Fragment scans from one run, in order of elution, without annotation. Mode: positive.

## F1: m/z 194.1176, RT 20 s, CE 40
58.066 223
69.089 46
107.049 167
135.044 902
148.112 35
149.059 36
152.070 30
163.070 28
176.106 29
194.117 999

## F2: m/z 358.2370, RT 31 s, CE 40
88.113 999
102.128 49

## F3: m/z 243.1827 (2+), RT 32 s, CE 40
57.071 32
62.061 120
67.055 30
81.070 170
84.081 90
85.065 35
102.092 999
123.117 280
128.107 42
193.138 93
202.107 52
243.182 485
302.195 271
424.304 43

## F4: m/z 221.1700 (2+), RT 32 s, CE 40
57.071 58
58.066 928
62.061 190
81.070 359
84.081 145
95.086 60
102.092 999
123.117 613
140.143 115
171.125 112
221.169 689
258.169 620
302.195 121
380.279 107

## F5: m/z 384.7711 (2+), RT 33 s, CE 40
58.066 34
62.061 56
81.070 166
84.081 207
102.092 980
123.117 176
128.107 45
145.049 83
184.169 43
202.107 162
284.185 52
334.727 38
384.771 999
585.375 64

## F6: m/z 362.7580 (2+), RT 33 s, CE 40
58.066 403
62.061 41
81.070 179
84.081 191
90.977 135
102.092 518
123.117 205
140.143 100
145.049 95
158.964 64
202.107 205
312.714 42
362.758 999
541.345 63

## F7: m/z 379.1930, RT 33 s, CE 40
90.977 8
106.951 19
134.941 8
342.764 8
361.165 31
379.193 999

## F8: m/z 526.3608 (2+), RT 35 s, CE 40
81.070 184
84.081 354
95.086 37
102.092 996
123.117 200
128.107 56
145.049 107
184.169 77
202.107 238
284.185 50
285.181 51
375.766 71
526.360 999
868.547 80

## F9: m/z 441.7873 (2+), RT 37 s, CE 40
81.070 211
84.081 291
99.044 87
102.092 542
115.039 58
123.117 249
145.049 101
159.065 121
202.107 257
216.123 225
284.185 49
334.727 224
441.786 999
585.374 62

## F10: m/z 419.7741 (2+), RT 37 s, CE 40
81.070 254
84.081 300
99.044 111
102.092 97
115.039 90
123.117 348
140.143 119
145.049 135
159.065 92
202.107 311
216.123 246
312.713 285
419.774 999
541.344 92

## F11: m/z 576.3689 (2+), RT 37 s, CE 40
81.070 172
84.081 339
95.086 32
99.044 46
102.092 501
123.117 217
145.049 255
202.107 467
284.185 71
285.181 59
375.764 42
476.316 54
485.287 48
576.369 999

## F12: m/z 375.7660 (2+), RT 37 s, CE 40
58.066 66
81.070 149
84.081 248
102.092 512
123.117 163
145.049 122
184.133 67
202.107 310
284.185 59
285.181 58
334.727 999
335.228 189
375.766 190
485.283 53

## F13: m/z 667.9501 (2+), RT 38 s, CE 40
102.092 557
123.117 128
128.107 43
145.049 76
166.159 28
184.169 59
202.107 155
284.184 43
285.181 39
385.270 24
517.354 42
517.860 26
667.950 999
1151.715 30

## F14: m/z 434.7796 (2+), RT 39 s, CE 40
69.043 97
69.046 138
81.071 286
84.081 302
88.113 294
102.092 717
102.129 123
108.409 95
118.786 97
123.117 321
145.049 221
202.107 444
334.728 250
434.779 999

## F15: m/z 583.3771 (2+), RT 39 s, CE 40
81.070 289
84.081 622
99.044 163
102.092 915
115.039 105
123.117 359
145.049 182
159.065 179
202.107 360
216.123 355
284.185 78
285.181 92
476.315 100
583.375 999

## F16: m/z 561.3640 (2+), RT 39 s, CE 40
81.070 190
84.081 381
99.044 67
102.092 89
123.117 246
140.143 135
145.049 149
159.065 78
202.107 294
216.122 153
298.200 75
495.342 82
561.363 999
824.523 83

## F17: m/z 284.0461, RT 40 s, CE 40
58.066 25
73.029 42
89.060 41
134.999 101
144.983 47
162.994 119
172.978 70
190.988 288
200.973 287
218.983 999
223.989 48
239.149 46
241.999 93
261.029 146

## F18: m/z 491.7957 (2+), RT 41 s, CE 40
81.071 292
84.081 388
99.045 165
102.092 171
123.117 372
145.049 294
159.065 146
202.107 628
216.123 360
284.186 95
284.683 99
384.735 228
391.742 232
491.795 999

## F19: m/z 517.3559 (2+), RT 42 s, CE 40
81.071 159
84.081 472
102.092 519
123.117 216
145.050 146
184.133 69
202.107 368
284.682 76
285.180 111
375.763 89
476.316 999
476.817 243
485.284 82
517.355 475

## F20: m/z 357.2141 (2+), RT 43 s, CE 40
58.066 208
81.071 381
84.081 404
88.113 220
99.044 424
123.117 421
143.094 333
159.065 323
200.973 219
202.107 543
216.124 627
218.984 356
250.154 999
357.213 464

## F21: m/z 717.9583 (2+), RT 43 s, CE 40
99.044 30
102.092 299
123.117 150
145.049 182
184.169 30
202.107 329
284.185 63
285.181 79
324.218 36
485.284 49
567.361 49
617.905 29
717.959 999
1084.171 27

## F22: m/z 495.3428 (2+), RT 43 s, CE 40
73.029 304
81.070 65
84.081 210
102.092 49
123.117 54
130.086 999
145.049 109
156.102 179
202.107 334
212.165 50
324.217 49
367.258 67
413.263 883
495.342 847

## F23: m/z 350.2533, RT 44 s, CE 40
58.066 487
68.881 999
88.113 589
97.006 440
148.978 397
258.110 442
271.911 495

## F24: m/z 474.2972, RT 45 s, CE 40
88.113 999

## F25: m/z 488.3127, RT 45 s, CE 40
60.082 63
85.102 45
102.128 999

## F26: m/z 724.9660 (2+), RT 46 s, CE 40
102.092 229
115.039 36
123.117 145
145.049 95
159.065 74
166.159 36
184.169 52
202.107 204
216.123 142
284.185 37
285.180 77
574.371 35
617.905 41
724.966 999

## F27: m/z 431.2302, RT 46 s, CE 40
58.066 335
81.071 377
84.081 809
88.113 628
102.092 582
123.117 363
175.016 999
202.108 595
203.110 316
331.130 576
387.191 598
402.495 329
431.231 535

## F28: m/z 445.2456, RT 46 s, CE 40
59.061 999

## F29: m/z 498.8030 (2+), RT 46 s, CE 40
81.070 306
84.081 396
99.044 204
102.092 170
115.039 156
123.117 352
145.049 179
159.065 260
202.107 354
216.123 582
391.742 508
392.244 72
498.802 999
699.406 132

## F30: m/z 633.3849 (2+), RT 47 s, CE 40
99.044 121
102.092 109
115.039 46
123.117 252
145.049 195
159.065 104
202.107 413
216.123 199
284.185 73
285.180 80
432.782 46
526.325 85
533.336 80
633.385 999

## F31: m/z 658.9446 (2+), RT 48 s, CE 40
101.060 245
102.092 369
123.117 196
145.049 189
166.158 119
184.168 115
202.107 327
284.185 103
285.181 150
485.282 97
517.355 90
617.907 999
618.407 557
658.940 725

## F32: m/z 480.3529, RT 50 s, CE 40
51.571 514
57.434 543
88.113 999
94.657 529
98.292 622
101.258 538
102.128 707
103.451 560
105.524 697
123.671 509
243.428 592
254.505 588
335.184 719

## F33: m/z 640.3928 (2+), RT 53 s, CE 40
99.044 140
102.092 127
115.039 119
123.117 239
145.049 120
159.065 207
202.107 254
216.123 404
285.180 77
391.742 59
432.781 61
533.332 160
640.392 999
982.578 95

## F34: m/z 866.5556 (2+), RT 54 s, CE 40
123.117 265
145.049 242
159.065 145
166.159 82
184.169 165
202.107 441
216.123 329
228.122 62
284.184 86
285.181 186
324.215 53
367.257 55
715.961 60
866.548 999

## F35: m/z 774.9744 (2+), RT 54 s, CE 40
115.039 106
123.117 549
145.049 617
159.065 221
166.158 131
202.107 999
203.110 92
216.123 442
284.184 137
285.181 219
324.216 128
485.284 97
668.418 158
774.972 770

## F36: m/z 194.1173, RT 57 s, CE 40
58.066 223
93.086 26
107.050 146
134.097 27
135.044 942
148.111 38
149.060 41
152.070 28
176.107 30
194.117 999

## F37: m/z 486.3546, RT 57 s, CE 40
88.113 999

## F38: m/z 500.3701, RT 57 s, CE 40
60.082 70
102.128 999

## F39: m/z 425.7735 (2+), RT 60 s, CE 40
81.070 195
84.081 270
95.086 44
102.092 50
123.117 240
143.094 76
145.049 133
184.133 149
202.107 283
284.683 122
285.181 71
384.734 171
385.236 44
425.774 999

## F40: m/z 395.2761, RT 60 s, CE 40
68.604 55
69.661 15
70.329 13
81.070 24
89.813 14
96.588 30
99.205 14
190.985 15
395.276 999

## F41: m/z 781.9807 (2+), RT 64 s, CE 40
115.039 70
123.117 145
145.050 110
159.065 138
202.107 251
216.123 306
284.184 52
285.180 107
298.200 63
533.335 52
574.373 65
674.920 119
781.980 999
1265.751 51

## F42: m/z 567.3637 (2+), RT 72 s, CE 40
81.070 279
84.081 564
99.044 55
102.091 99
123.117 307
145.049 302
166.158 57
202.107 564
284.186 79
284.683 64
285.180 102
526.324 188
526.825 55
567.363 999

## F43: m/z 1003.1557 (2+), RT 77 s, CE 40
182.990 60
184.073 505
198.089 72
262.955 77
478.329 68
496.339 128
754.987 72
755.491 118
1003.151 999
1406.889 57
1509.972 54
1901.228 90
1902.205 202
1903.197 87

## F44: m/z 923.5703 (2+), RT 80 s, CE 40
145.049 531
159.064 267
166.159 170
202.107 768
216.122 722
285.181 195
298.202 228
499.302 112
533.330 135
816.504 110
816.997 178
820.630 127
858.066 130
923.568 999

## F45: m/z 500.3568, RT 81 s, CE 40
57.044 392
88.113 999
90.891 264
102.128 964
124.068 298
500.359 423

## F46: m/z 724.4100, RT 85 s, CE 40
88.113 999

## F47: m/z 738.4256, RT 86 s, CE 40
60.082 58
85.102 71
102.128 999

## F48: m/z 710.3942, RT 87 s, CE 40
57.071 33
74.097 999

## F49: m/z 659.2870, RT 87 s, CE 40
86.097 169
89.060 140
133.086 98
184.074 352
237.280 114
347.323 105
376.698 105
570.426 117
659.289 999

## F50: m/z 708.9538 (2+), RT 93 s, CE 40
99.045 43
102.092 43
123.117 148
145.050 157
166.159 39
202.107 314
284.185 34
284.684 36
285.181 84
324.216 40
485.286 39
667.915 105
668.416 55
708.954 999

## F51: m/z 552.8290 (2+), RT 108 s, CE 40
86.097 553
96.580 128
104.107 999
125.000 215
184.073 733
217.938 92
240.098 78
314.028 81
506.361 224
524.263 89
524.366 181
525.263 188
580.298 88
581.287 186

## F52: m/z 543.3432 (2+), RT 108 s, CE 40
86.097 220
104.107 999
124.999 34
180.957 40
184.073 44
198.968 107
506.355 38
513.808 111
514.305 56
543.343 497
553.526 34
603.943 35
624.032 37
982.574 87

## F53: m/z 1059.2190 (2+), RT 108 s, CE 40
182.990 76
184.073 462
184.089 59
198.089 50
262.956 77
322.030 51
508.324 47
524.370 90
1059.216 999
1293.444 44
1490.969 66
2013.309 77
2014.327 174
2015.262 67

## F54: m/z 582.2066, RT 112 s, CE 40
60.082 504
86.097 684
104.107 999
115.142 497
232.043 531

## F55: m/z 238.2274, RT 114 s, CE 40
70.066 281
72.081 62
88.112 127
100.112 142
124.112 396
139.123 252
149.060 120
150.128 480
153.138 999
167.154 393
168.162 269
193.169 65
221.200 91
238.227 835

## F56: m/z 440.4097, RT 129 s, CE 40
57.071 87
62.061 139
67.055 26
81.070 53
83.086 24
84.081 74
85.065 104
95.086 26
102.092 248
123.117 25
283.262 421
300.289 43
340.320 348
440.408 999

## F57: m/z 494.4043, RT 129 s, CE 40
57.071 55
71.086 39
88.113 39
283.262 999

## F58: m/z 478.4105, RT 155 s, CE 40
57.323 166
59.373 206
61.670 177
68.590 436
68.594 351
71.456 165
88.113 999
96.588 399
102.128 287
104.550 193
120.460 177
205.629 181
330.100 210
337.555 268

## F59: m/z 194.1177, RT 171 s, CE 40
58.066 226
69.954 31
76.047 26
105.070 28
107.049 160
133.064 22
134.096 34
135.044 907
148.112 49
149.059 43
152.070 33
176.107 49
194.117 999

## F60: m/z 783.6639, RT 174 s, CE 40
59.061 999
184.074 48

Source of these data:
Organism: Mus musculus
MS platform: Thermo Q Exactive Plus Orbitrap
Study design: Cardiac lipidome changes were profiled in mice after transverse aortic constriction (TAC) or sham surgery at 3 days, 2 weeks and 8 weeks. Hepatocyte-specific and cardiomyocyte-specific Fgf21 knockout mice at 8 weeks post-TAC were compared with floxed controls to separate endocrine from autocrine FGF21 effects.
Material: heart
Method: positive ion mode, reversed phase C18
Time: 3 days post-surgery
Treatment: sham surgery (control)
Genotype: Fgf21 floxed control (wild type)
Study: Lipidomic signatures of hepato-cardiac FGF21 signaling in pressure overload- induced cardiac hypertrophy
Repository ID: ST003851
